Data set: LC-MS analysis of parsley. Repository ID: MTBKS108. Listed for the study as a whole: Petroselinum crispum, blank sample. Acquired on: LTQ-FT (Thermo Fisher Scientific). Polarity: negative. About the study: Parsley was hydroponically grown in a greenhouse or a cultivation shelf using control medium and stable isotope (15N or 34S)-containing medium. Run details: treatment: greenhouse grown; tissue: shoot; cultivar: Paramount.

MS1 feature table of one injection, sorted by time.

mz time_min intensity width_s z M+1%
970.5393 104.44 2.1e4 19 - -
760.5013 104.44 1.3e4 58 - -
944.9413 104.53 1.3e4 98 - -
630.9618 104.53 1.1e4 110 - -
705.5688 104.53 9.6e3 32 - -
742.5056 104.65 9.2e4 55 - -
794.4755 104.65 8.4e4 50 - -
744.5065 104.65 2.4e4 58 - -
1071.7866 104.65 2.3e4 61 - -
834.5109 104.65 1.6e4 28 - -
430.2158 104.74 1.5e4 62 - -
573.3242 104.74 1.0e4 58 - -
481.4256 104.80 2.1e4 24 - -
1016.8549 104.80 1.4e4 153 - -
677.5497 104.87 5.0e4 195 - -
989.8335 104.87 3.0e4 182 1 84
833.5071 104.87 2.0e4 15 - -
704.5690 104.87 1.6e4 153 - -
787.5002 104.87 1.1e4 15 - -
341.1092 104.87 1.1e4 92 - -
844.9513 104.87 9.7e3 69 - -
679.5474 104.93 2.4e4 202 - -
563.1407 105.31 5.0e4 25 1 28
